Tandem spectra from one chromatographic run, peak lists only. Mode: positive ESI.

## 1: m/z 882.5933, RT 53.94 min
863.7753(10%);
853.7794(16%);
846.9512(16%);
832.7701(7%);
826.6450(5%);
823.7677(36%);
822.6063(100%);
628.5028(7%);
626.5147(22%);
625.5143(12%);
623.5657(9%);
602.2473(7%);
601.3500(8%);
600.4753(15%);
576.5637(10%);
565.5476(14%);
541.4647(10%);
520.4607(6%);
504.2787(5%);
502.3448(58%);
476.6636(7%);
408.1981(4%);
308.0359(5%);
184.1366(19%)

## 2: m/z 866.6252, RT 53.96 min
849.8658(76%);
840.4956(14%);
831.9882(14%);
824.6489(29%);
821.4127(24%);
811.4814(9%);
809.5471(43%);
808.6517(100%);
807.5753(35%);
797.5830(29%);
795.4878(13%);
782.6576(38%);
780.5458(50%);
764.9855(10%);
755.6354(16%);
754.0775(26%);
686.5380(14%);
684.5276(71%);
683.3019(8%);
682.6562(22%);
679.6151(9%);
649.5021(18%);
603.6249(19%);
585.1213(10%);
583.3000(15%);
582.2197(10%);
503.4554(10%);
502.3245(11%);
478.7053(10%);
446.2104(25%);
430.7401(30%);
369.3239(10%);
265.2358(13%);
208.0309(20%);
185.1097(16%);
184.0099(43%)

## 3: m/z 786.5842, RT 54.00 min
727.6029(14%);
186.0011(8%);
185.0969(28%);
184.0976(100%)

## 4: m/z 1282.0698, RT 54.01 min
1265.2266(32%);
1255.1736(29%);
1253.5792(35%);
1124.8147(30%);
1123.7588(38%);
903.6488(100%);
773.4955(26%);
759.8071(27%);
691.5753(14%);
573.2185(29%);
450.1001(19%)

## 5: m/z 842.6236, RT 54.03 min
824.7686(12%);
783.5952(11%);
184.0163(100%)

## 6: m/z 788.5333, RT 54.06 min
729.5847(100%);
690.6384(19%);
665.7014(10%);
603.6346(5%);
504.2124(11%);
183.8623(4%)

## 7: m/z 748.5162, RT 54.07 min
730.5276(16%);
563.5757(21%);
390.2621(100%);
388.2454(5%);
359.2382(24%);
184.0183(12%)

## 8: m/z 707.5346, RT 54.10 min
688.8510(14%);
660.6799(6%);
646.7605(6%);
451.2477(6%);
382.0649(5%);
185.1034(11%);
184.1076(100%)

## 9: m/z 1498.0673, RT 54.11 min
1438.9740(10%);
991.6115(5%);
954.8440(5%);
949.6531(4%);
941.7203(6%);
873.8519(4%);
822.6707(9%);
808.6954(85%);
806.8464(14%);
793.6332(6%);
792.7242(25%);
784.7504(17%);
782.7303(25%);
781.6206(35%);
780.6810(26%);
775.7060(5%);
772.6593(17%);
766.6476(54%);
760.5737(7%);
759.4882(4%);
758.6492(100%);
756.6635(4%);
754.6467(10%);
746.7012(6%);
740.6638(63%);
739.8264(6%);
732.7678(31%);
716.6848(9%);
714.8094(8%);
713.6906(6%);
705.7581(9%);
704.7297(19%);
691.3267(5%);
690.5751(46%);
598.7741(5%);
597.5123(8%)

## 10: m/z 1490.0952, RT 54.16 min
1431.1533(7%);
967.7556(4%);
941.7238(5%);
915.7426(5%);
784.6313(8%);
772.6024(14%);
758.6099(100%);
746.5753(15%);
732.5473(96%);
706.5945(6%)

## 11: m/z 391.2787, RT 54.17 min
384.0325(64%);
381.2700(71%);
331.7435(29%);
329.3316(27%);
317.3917(100%);
309.0405(31%);
291.8069(94%);
194.1717(93%)

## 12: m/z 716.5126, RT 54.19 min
703.2896(11%);
575.6069(100%);
465.1758(6%);
378.3570(15%);
184.1284(100%)

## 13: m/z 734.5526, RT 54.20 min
497.4890(6%);
185.0981(16%);
183.9845(100%)

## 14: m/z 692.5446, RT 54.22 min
632.5475(12%);
568.6981(12%);
492.4784(13%);
451.3713(13%);
450.4422(10%);
391.3404(18%);
352.6981(8%);
322.1941(7%);
252.2126(6%);
248.2771(8%);
186.1059(15%);
185.0635(32%);
184.0847(100%)

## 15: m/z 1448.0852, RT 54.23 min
1389.2225(6%);
941.7189(10%);
873.7498(4%);
772.6360(15%);
758.6305(100%);
704.7206(12%);
690.6046(76%)

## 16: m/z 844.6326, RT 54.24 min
831.6180(5%);
827.5101(5%);
826.7406(54%);
814.2882(5%);
806.6661(7%);
788.4501(10%);
786.6674(12%);
785.6384(24%);
746.7484(8%);
728.6437(4%);
698.7985(5%);
661.5422(9%);
659.6823(59%);
637.6906(12%);
631.7277(11%);
620.6951(5%);
608.3730(4%);
520.6628(11%);
502.5128(5%);
478.3539(5%);
425.2061(6%);
283.2930(6%);
186.0238(6%);
184.9984(21%);
183.9609(100%)

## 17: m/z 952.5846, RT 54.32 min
935.8379(20%);
934.6177(100%);
923.8138(20%);
892.1229(26%);
889.6260(16%);
879.7238(8%);
865.8057(14%);
858.9645(9%);
853.4513(16%);
836.6426(10%);
830.8652(8%);
829.6730(11%);
806.8816(6%);
784.8612(10%);
767.8151(26%);
765.7115(10%);
758.7605(51%);
739.2155(24%);
709.6945(19%);
696.3695(14%);
692.6410(38%);
670.4608(16%);
662.3145(16%);
651.6274(18%);
641.2032(9%);
627.7137(7%);
618.6183(7%);
614.6454(7%);
610.8298(12%);
603.7438(7%);
584.3127(4%);
534.3481(7%);
496.2928(18%);
470.5530(12%);
302.9847(16%);
283.0035(11%)

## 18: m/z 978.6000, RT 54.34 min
968.9556(53%);
962.5608(46%);
961.3807(100%);
960.6292(96%);
946.7699(27%);
943.8358(65%);
935.5157(44%);
931.7808(56%);
920.7987(75%);
907.8870(34%);
879.7059(17%);
877.8168(24%);
839.6897(47%);
838.0900(23%);
820.7228(37%);
806.9338(28%);
790.6388(21%);
784.3701(32%);
740.3683(18%);
714.7224(41%);
698.5056(20%);
694.4121(42%);
691.0094(39%);
671.5504(53%);
653.4946(22%);
639.5874(38%);
635.5385(65%);
631.5785(62%);
610.6779(45%);
603.3164(21%);
577.5441(41%);
575.8423(41%);
515.5879(33%);
498.3713(19%);
460.4579(55%);
445.2099(32%)

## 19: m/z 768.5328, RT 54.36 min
750.7626(5%);
709.5221(100%);
670.5526(8%);
627.6780(88%);
626.2394(16%);
585.5322(16%);
184.0495(90%)

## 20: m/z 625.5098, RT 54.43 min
393.2941(6%);
339.2848(56%);
265.2493(8%);
247.2386(7%);
203.1765(23%);
185.1305(6%);
175.1457(8%);
171.1142(10%);
163.1458(9%);
161.1302(10%);
159.1145(6%);
157.0991(14%);
149.1304(22%);
147.1148(20%);
145.0991(15%);
143.0838(9%);
137.1308(6%);
135.1151(47%);
133.0994(45%);
131.0838(25%);
129.0682(12%);
123.1153(21%);
123.0789(7%);
121.0996(65%);
119.0841(64%);
117.0684(24%);
111.1155(15%);
111.0793(6%);
109.0999(50%);
107.0842(39%);
105.0686(60%);
97.1001(34%);
97.0637(13%);
95.0844(100%);
93.0688(56%);
91.0532(75%)

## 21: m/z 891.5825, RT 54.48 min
874.0330(89%);
855.5679(26%);
846.6775(18%);
835.6631(11%);
833.6406(9%);
832.6569(100%);
831.6840(33%);
808.6494(19%);
806.6091(71%);
804.8090(25%);
792.5734(17%);
781.6487(17%);
769.8136(9%);
760.8698(7%);
751.1351(10%);
747.2184(27%);
728.4723(7%);
709.3961(18%);
708.5863(89%);
706.7681(17%);
691.7987(22%);
631.6164(39%);
624.4730(25%);
601.7062(7%);
583.5948(11%);
556.6447(14%);
534.8958(14%);
509.5486(10%);
479.3025(5%);
464.4666(19%);
452.3987(16%);
313.2889(12%);
297.6837(11%);
290.1878(11%);
283.1944(9%);
280.0873(12%)

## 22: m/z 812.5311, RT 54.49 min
807.7993(14%);
799.1387(18%);
796.3240(16%);
794.6525(40%);
793.3252(7%);
768.0107(11%);
755.5771(8%);
753.6285(100%);
736.3832(12%);
725.4904(16%);
627.4498(17%);
524.0316(16%);
503.1156(8%);
464.3893(7%);
450.0735(15%);
283.1670(14%);
186.0340(24%);
183.9964(20%)

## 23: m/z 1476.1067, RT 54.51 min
1417.1057(7%);
1416.0709(9%);
968.6973(10%);
967.8003(7%);
874.7075(4%);
799.7196(12%);
798.6121(16%);
786.6115(23%);
785.6180(95%);
784.6379(100%);
759.6373(8%);
758.6541(12%);
718.6537(5%);
717.5490(10%);
716.5664(12%);
706.6019(7%);
705.6099(11%);
704.6176(10%);
692.6711(42%);
691.5980(63%);
690.5663(64%)

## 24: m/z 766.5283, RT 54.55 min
625.5099(100%);
393.2955(6%);
361.2689(4%);
339.2847(96%);
330.2748(9%);
269.2229(5%);
265.2493(15%);
247.2387(5%);
203.1765(17%);
184.0707(44%);
149.1304(6%);
147.1148(5%);
135.1150(9%);
133.0994(9%);
131.0838(5%);
123.1151(5%);
121.0995(12%);
119.0840(12%);
117.0683(5%);
109.0998(10%);
107.0842(6%);
105.0686(8%);
97.1000(6%);
95.0844(16%);
93.0687(6%);
91.0531(10%)

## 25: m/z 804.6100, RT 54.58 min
789.4377(24%);
786.6417(16%);
761.5833(61%);
748.0779(14%);
745.5201(100%);
730.3666(15%);
643.0028(10%);
621.6242(41%);
610.3744(21%);
571.9396(13%);
562.4771(19%);
524.3004(5%);
522.3862(17%);
466.1839(8%);
185.1724(8%);
184.0830(21%)

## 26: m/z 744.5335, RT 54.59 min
684.3958(7%);
603.5963(100%);
602.5952(19%);
601.6486(12%);
185.0394(5%);
184.0309(48%)

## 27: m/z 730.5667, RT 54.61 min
712.6418(7%);
711.6583(5%);
671.5847(23%);
670.4098(25%);
659.7053(4%);
648.8593(5%);
606.6509(9%);
292.3125(4%);
183.9857(100%)

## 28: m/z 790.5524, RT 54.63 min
747.5985(7%);
649.6266(9%);
605.6321(47%);
550.4314(13%);
184.0307(100%)

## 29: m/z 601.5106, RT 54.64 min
601.5106(91%);
265.2489(26%);
263.2333(21%);
247.2385(12%);
245.2227(7%);
177.1611(5%);
175.1457(10%);
165.1616(6%);
163.1459(15%);
161.1302(11%);
153.1253(9%);
151.1460(8%);
149.1304(24%);
147.1148(11%);
137.1306(15%);
135.1150(43%);
133.0994(14%);
123.1153(36%);
121.0996(48%);
119.0840(10%);
111.1154(14%);
111.0790(5%);
109.0998(60%);
107.0842(23%);
105.0685(7%);
97.1000(30%);
97.0636(5%);
95.0844(100%);
93.0687(24%);
91.0531(8%)

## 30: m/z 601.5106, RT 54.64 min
583.5315(5%);
545.6108(14%);
527.5080(45%);
509.6208(8%);
321.2076(37%);
319.2285(91%);
301.3176(10%);
277.1768(5%);
266.2523(4%);
265.1824(100%);
263.1607(79%);
249.1798(10%);
247.2318(19%);
245.1967(16%);
237.1522(4%);
221.1067(4%);
191.1198(4%);
189.1938(7%);
185.0699(5%);
181.0159(5%);
177.1539(12%);
175.1508(15%);
163.0615(12%);
161.1685(8%);
149.0705(20%);
147.1695(6%);
135.0846(11%);
133.1582(6%)

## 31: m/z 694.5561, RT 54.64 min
186.0748(13%);
185.0742(27%);
184.0706(100%)

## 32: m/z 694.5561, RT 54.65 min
694.5650(28%);
570.5663(8%);
186.0756(17%);
185.0306(31%);
183.9927(100%)

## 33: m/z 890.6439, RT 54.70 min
882.2654(5%);
872.7345(100%);
835.5299(12%);
831.6903(49%);
830.5101(13%);
814.5421(7%);
808.7942(15%);
803.6339(7%);
756.1385(5%);
728.7792(7%);
707.5419(22%);
572.4008(5%);
549.6729(5%);
548.6871(22%)

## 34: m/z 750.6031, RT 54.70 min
495.2861(4%);
187.0785(5%);
186.0749(28%);
185.0741(29%);
184.0707(100%);
97.1000(4%)

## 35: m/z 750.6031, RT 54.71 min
731.5405(10%);
707.5986(5%);
699.5168(7%);
691.4047(12%);
659.6313(4%);
626.6853(14%);
624.6782(5%);
609.7303(8%);
604.7203(10%);
603.6661(5%);
562.5222(11%);
510.2657(4%);
498.2246(10%);
466.3867(5%);
440.7451(8%);
391.4524(5%);
370.4243(9%);
186.1549(11%);
185.2022(30%);
184.0024(100%);
180.0431(4%)

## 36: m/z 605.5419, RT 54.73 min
605.5416(75%);
267.2651(8%);
265.2490(23%);
247.2387(14%);
165.1616(8%);
163.1462(6%);
153.1250(7%);
151.1460(7%);
149.1304(19%);
137.1306(12%);
135.1150(41%);
125.1308(4%);
123.1152(33%);
121.0995(41%);
111.1154(27%);
109.0998(70%);
107.0842(14%);
97.1000(47%);
95.0844(100%);
93.0687(16%)

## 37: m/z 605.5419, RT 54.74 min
549.6020(6%);
532.6037(7%);
531.5206(14%);
341.3960(16%);
323.2934(8%);
321.2509(21%);
268.2434(7%);
267.2364(34%);
266.3159(24%);
265.2221(100%);
249.3153(14%);
247.2788(14%);
151.0987(5%);
149.0489(5%);
137.1088(5%);
135.1109(10%)

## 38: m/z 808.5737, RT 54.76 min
790.7098(6%);
749.6310(12%);
748.5289(6%);
646.6593(49%);
630.8829(17%);
628.6516(100%);
625.5964(10%);
183.9683(53%)

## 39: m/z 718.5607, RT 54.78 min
712.2035(4%);
477.4560(6%);
476.5301(5%);
461.4227(6%);
432.3254(4%);
416.3954(4%);
186.1097(4%);
185.1383(12%);
183.9898(100%)

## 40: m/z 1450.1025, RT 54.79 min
1391.1968(6%);
941.7129(12%);
772.6258(17%);
759.6255(9%);
758.6237(89%);
706.5899(15%);
693.2202(6%);
692.6184(100%);
691.8177(9%);
690.6108(6%)

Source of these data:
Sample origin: Homo sapiens
MS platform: LTQ Orbitrap Velos
Preparation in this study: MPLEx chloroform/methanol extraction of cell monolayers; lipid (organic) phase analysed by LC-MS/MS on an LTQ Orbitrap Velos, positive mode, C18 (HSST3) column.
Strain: Calu-3
Method: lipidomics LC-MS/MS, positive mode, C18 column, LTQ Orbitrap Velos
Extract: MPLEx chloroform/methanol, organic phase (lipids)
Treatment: pandemic H1N1 influenza virus (Cal04)
Material: cultured lung cells, lipid extract
Time: 48 h
Study: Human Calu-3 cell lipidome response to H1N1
